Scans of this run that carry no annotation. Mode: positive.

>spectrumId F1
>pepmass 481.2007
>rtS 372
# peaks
    225.116	0.51
    225.144	0.68
    287.179	0.56
    303.842	0.57
    313.205	0.71
    331.154	0.49
    357.225	0.73
    401.262	1.00
    409.111	0.69
    419.261	0.53

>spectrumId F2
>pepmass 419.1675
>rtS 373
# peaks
    183.069	0.21
    203.066	0.24
    222.970	0.39
    234.159	0.24
    308.898	0.22
    330.391	0.26
    401.174	0.26
    402.176	0.39
    417.257	0.20
    419.174	1.00

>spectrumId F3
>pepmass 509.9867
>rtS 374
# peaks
    253.229	0.32
    307.680	0.29
    429.316	0.45
    447.502	0.32
    498.496	0.55
    506.839	0.29
    507.305	0.30
    507.499	1.00
    507.535	0.48
    508.013	0.30

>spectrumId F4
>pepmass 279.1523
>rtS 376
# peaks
    149.020	1.00
    157.120	0.29
    161.142	0.23
    205.110	0.22
    213.971	0.24
    239.932	0.27
    246.220	0.31
    258.172	0.37
    260.007	0.20
    271.918	0.27

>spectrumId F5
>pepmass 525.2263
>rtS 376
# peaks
    109.104	0.60
    243.160	0.50
    261.849	0.48
    302.184	0.70
    376.249	1.00
    401.248	0.84
    445.279	0.63
    447.295	0.59
    486.741	0.54
    508.018	0.62

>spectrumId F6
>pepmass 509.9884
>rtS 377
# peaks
    197.113	0.23
    310.835	0.16
    398.339	0.16
    411.187	0.16
    429.321	0.75
    430.317	0.21
    431.323	0.17
    440.164	0.16
    498.492	0.46
    507.497	1.00

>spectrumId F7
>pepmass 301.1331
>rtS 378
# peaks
    181.968	0.57
    226.888	0.50
    260.920	1.00
    264.889	0.53
    285.136	0.11
    296.963	0.84
    299.136	0.36

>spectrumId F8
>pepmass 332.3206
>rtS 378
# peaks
    173.878	0.17
    219.208	0.51
    219.879	0.50
    236.985	0.44
    240.259	0.73
    241.219	1.00
    249.062	0.55
    261.045	0.91
    304.883	0.61
    315.096	0.61

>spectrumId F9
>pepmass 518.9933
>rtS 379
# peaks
    149.100	0.15
    237.163	0.14
    301.942	0.16
    331.181	0.13
    358.255	0.14
    389.207	0.18
    497.547	0.22
    507.499	0.35
    516.316	0.16
    517.365	1.00

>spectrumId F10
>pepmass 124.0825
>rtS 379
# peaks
    83.059	1.00

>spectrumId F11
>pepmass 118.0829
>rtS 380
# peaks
    118.085	1.00
    118.119	0.16

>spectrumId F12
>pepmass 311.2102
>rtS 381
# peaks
    123.039	0.77
    128.067	0.91
    169.193	0.68
    234.887	1.00
    237.220	0.55
    263.046	0.38
    275.910	0.78
    292.042	0.87
    293.065	0.83
    309.208	0.81

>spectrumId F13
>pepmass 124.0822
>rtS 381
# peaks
    123.053	0.22
    124.033	0.18
    124.060	0.13
    124.087	1.00

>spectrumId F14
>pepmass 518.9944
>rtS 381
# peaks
    121.097	0.36
    311.195	0.33
    320.168	0.37
    449.855	0.36
    498.486	0.58
    507.500	1.00
    508.002	0.61
    508.498	0.34
    517.374	0.45
    517.400	0.38

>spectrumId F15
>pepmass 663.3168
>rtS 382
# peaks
    239.144	0.70
    283.177	0.76
    291.226	0.78
    304.328	0.86
    403.039	0.69
    422.263	0.70
    511.002	0.80
    543.381	1.00
    600.168	0.75
    661.393	0.95

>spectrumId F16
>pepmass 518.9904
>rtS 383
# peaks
    95.051	0.26
    227.201	0.19
    265.000	0.24
    276.161	0.23
    489.807	0.18
    498.493	0.84
    507.498	1.00
    516.501	0.41
    517.298	0.39
    517.370	0.37

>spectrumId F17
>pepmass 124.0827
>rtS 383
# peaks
    123.015	0.16
    123.086	0.20
    124.086	1.00

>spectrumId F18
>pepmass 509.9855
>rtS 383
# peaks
    87.044	0.22
    238.956	0.24
    403.974	0.20
    451.487	0.22
    489.481	0.23
    496.394	0.21
    498.489	0.28
    498.993	0.56
    507.499	1.00
    507.998	0.26

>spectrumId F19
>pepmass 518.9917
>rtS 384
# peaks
    164.081	0.45
    355.206	0.41
    492.296	0.52
    498.498	0.88
    502.037	0.39
    507.445	0.41
    507.489	1.00
    516.498	0.41
    517.006	0.73
    517.374	0.38

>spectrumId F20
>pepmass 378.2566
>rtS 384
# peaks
    125.086	0.24
    140.037	1.00
    217.140	0.15
    303.206	0.16
    317.243	0.14
    330.392	0.19
    358.198	0.24
    358.235	0.14
    363.309	0.17
    376.243	0.28

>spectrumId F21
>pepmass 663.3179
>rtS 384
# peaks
    85.026	0.60
    147.103	0.66
    209.064	0.64
    331.318	0.62
    365.856	0.62
    453.243	0.66
    471.242	0.61
    494.806	0.72
    551.848	1.00
    627.776	0.60

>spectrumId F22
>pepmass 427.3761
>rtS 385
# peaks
    123.056	0.07
    237.153	0.06
    273.176	0.06
    284.860	0.07
    288.915	0.06
    309.278	0.20
    310.286	0.11
    324.324	1.00
    325.331	0.30
    358.181	0.08

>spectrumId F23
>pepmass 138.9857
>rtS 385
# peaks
    84.958	0.31
    102.970	1.00
    120.982	0.30

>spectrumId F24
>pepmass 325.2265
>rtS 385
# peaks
    99.046	0.77
    123.119	0.63
    191.969	0.73
    208.140	1.00
    241.858	0.77
    255.148	0.74
    288.900	0.76
    308.906	0.92
    320.863	0.68
    323.203	0.84

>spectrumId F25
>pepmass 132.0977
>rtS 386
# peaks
    86.098	0.40
    112.948	0.35
    113.961	0.26
    132.101	1.00

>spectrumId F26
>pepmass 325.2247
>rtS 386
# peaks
    193.189	0.75
    194.912	0.60
    217.150	0.63
    222.189	0.76
    248.213	0.97
    266.888	0.99
    269.142	1.00
    290.900	0.74
    308.904	0.52
    323.249	0.72

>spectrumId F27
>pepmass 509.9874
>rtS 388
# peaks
    91.058	0.73
    97.102	0.72
    117.085	0.71
    133.084	1.00
    188.104	0.75
    305.159	0.78
    355.216	0.74
    456.402	0.76
    508.007	0.99
    508.332	0.74

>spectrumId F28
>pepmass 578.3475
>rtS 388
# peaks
    103.075	0.20
    143.104	0.13
    177.114	0.15
    227.199	1.00
    233.087	0.17
    235.158	0.14
    322.917	0.15
    527.301	0.17
    575.413	0.25
    575.884	0.15

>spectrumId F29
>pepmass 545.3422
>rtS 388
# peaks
    217.194	0.47
    227.199	0.77
    233.068	0.74
    262.167	0.47
    283.183	0.49
    507.993	0.72
    511.309	0.59
    520.306	0.62
    543.412	0.95
    545.335	1.00

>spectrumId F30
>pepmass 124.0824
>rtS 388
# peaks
    123.003	0.16
    123.076	0.29
    124.086	1.00
    124.167	0.05

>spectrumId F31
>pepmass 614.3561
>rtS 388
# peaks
    227.201	1.00
    324.874	0.49
    333.180	0.46
    339.659	0.64
    350.807	0.67
    350.875	0.52
    486.297	0.41
    530.723	0.45
    582.354	0.44
    612.425	0.52

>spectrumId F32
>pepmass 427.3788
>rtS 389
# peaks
    141.160	0.04
    247.088	0.05
    265.862	0.06
    283.170	0.04
    284.166	0.05
    309.282	0.07
    324.324	1.00
    325.328	0.30
    389.838	0.04
    420.272	0.07

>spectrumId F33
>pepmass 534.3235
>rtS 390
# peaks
    103.075	0.21
    227.200	1.00
    228.201	0.14
    391.187	0.12
    400.354	0.13
    433.879	0.13
    507.483	0.13
    531.387	0.32
    531.831	0.12
    532.382	0.12

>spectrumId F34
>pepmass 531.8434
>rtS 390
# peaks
    132.101	0.52
    135.089	0.59
    227.201	1.00
    230.124	0.58
    274.928	0.61
    278.146	0.51
    295.914	0.54
    302.830	0.51
    323.210	0.60
    512.017	0.55

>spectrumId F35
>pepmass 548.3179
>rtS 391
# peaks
    103.075	0.11
    203.093	0.09
    207.053	0.09
    209.137	0.11
    227.200	1.00
    228.200	0.30
    333.185	0.07
    526.988	0.08
    545.854	0.37
    546.350	0.20

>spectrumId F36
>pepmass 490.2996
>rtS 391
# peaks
    105.091	0.26
    177.107	0.20
    177.137	0.26
    227.143	0.23
    227.198	1.00
    228.205	0.35
    323.233	0.22
    395.754	0.20
    487.354	0.26
    488.361	0.68

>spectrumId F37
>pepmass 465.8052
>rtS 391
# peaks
    133.082	0.76
    183.074	0.82
    196.074	0.94
    233.071	1.00
    276.154	0.75
    285.169	0.74
    291.887	0.73
    355.323	0.90
    379.890	0.70
    428.841	0.73

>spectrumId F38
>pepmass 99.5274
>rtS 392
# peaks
    79.016	0.30
    88.021	1.00
    88.331	0.06
    90.536	0.41

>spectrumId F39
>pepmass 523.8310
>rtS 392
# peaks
    103.077	0.08
    133.089	0.06
    181.074	0.07
    227.199	1.00
    228.203	0.18
    259.152	0.05
    474.952	0.05
    507.491	0.10
    521.369	0.06
    523.838	0.09

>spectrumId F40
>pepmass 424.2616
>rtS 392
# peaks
    89.064	0.83
    169.193	0.89
    301.159	0.78
    324.341	1.00
    329.090	0.63
    333.188	0.60
    350.360	0.60
    372.869	0.92
    397.191	0.66
    421.762	0.71

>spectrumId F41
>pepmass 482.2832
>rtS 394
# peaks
    103.072	0.06
    227.200	1.00
    228.202	0.22
    479.278	0.06
    479.783	0.07
    479.820	0.07

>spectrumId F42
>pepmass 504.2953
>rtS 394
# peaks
    103.083	0.16
    183.173	0.15
    227.200	1.00
    228.205	0.21
    229.201	0.13
    323.218	0.16
    386.193	0.13
    401.132	0.15
    501.305	0.23
    502.305	0.16

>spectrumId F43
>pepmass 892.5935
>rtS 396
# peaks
    177.117	0.04
    227.200	1.00
    228.201	0.14
    341.214	0.04
    359.274	0.09
    540.181	0.04
    656.513	0.05
    823.352	0.04
    876.615	0.05

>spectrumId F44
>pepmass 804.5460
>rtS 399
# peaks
    103.077	0.09
    227.200	1.00
    228.200	0.13

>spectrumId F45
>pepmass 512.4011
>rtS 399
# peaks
    95.013	0.70
    177.105	0.52
    223.125	0.45
    339.940	0.79
    430.286	0.54
    443.535	0.58
    445.817	0.64
    495.390	1.00
    501.054	0.48
    507.496	0.84

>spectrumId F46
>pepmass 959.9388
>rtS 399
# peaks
    136.071	0.90
    167.088	1.00
    291.974	0.79
    333.162	0.99
    530.516	0.85
    586.057	0.82
    645.080	0.91
    673.688	0.83
    726.533	0.83
    957.989	0.85

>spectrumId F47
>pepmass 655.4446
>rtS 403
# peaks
    147.104	0.07
    227.200	1.00
    228.203	0.26
    229.208	0.04
    653.440	0.11

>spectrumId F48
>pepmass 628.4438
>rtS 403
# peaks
    103.075	0.08
    227.200	1.00
    228.204	0.14

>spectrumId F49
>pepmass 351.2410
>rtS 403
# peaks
    168.003	0.59
    205.191	0.61
    250.965	0.76
    261.216	0.66
    281.024	1.00
    301.785	0.33
    331.305	0.74
    334.181	0.98

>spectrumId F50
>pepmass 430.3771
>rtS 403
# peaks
    107.082	0.06
    193.009	0.07
    233.151	0.05
    248.941	0.07
    273.886	0.06
    311.292	1.00
    312.296	0.40
    379.152	0.05
    409.158	0.05
    428.380	0.15

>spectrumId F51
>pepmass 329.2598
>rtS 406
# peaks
    135.113	0.34
    149.128	0.19
    219.210	0.72
    220.237	0.17
    237.218	1.00
    238.224	0.25
    243.140	0.19
    255.237	0.25
    256.238	0.18
    311.259	0.29

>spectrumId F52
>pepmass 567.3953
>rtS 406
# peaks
    103.074	0.11
    104.076	0.04
    227.200	1.00
    228.203	0.14

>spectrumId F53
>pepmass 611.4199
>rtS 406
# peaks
    227.197	1.00
    259.124	0.17
    303.004	0.17
    359.270	0.22
    400.428	0.20
    409.194	0.19
    442.327	0.18
    449.815	0.16
    494.603	0.21
    579.214	0.17

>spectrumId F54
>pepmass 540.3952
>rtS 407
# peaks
    103.074	0.05
    227.199	1.00
    228.202	0.15

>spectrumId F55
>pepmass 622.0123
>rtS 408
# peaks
    241.137	0.30
    290.926	0.52
    325.973	0.37
    393.974	0.58
    413.974	0.42
    456.209	0.47
    477.992	0.57
    539.997	0.53
    558.033	0.35
    619.438	1.00

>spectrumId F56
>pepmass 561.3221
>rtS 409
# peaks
    209.165	0.76
    274.101	0.93
    391.257	1.00
    435.844	0.71
    499.981	0.79
    503.372	0.67
    512.794	0.90
    542.433	0.76
    555.160	0.89
    559.336	0.93

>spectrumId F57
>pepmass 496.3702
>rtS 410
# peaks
    103.072	0.05
    227.199	1.00
    228.203	0.24

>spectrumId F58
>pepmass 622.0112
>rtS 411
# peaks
    251.927	0.28
    283.267	0.31
    287.179	0.27
    365.184	0.29
    369.873	0.38
    459.328	0.30
    475.990	0.31
    540.000	1.00
    588.753	0.30
    619.437	0.60

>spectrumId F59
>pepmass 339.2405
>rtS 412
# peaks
    103.074	0.50
    203.139	0.39
    235.045	0.43
    236.119	1.00
    245.184	0.52
    276.271	0.59
    279.150	0.90
    313.262	0.60
    316.146	0.69
    334.197	0.43

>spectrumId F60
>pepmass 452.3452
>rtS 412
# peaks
    227.200	1.00
    228.208	0.16
    435.332	0.07

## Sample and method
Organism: Homo sapiens
Mass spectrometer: maXis
Sample: method: C18 reverse phase, ESI positive, maXis; extract: ethanol-water 1:1; material: facial skin swab; clinical group: healthy
Project: Shiseido skin samples
Accession: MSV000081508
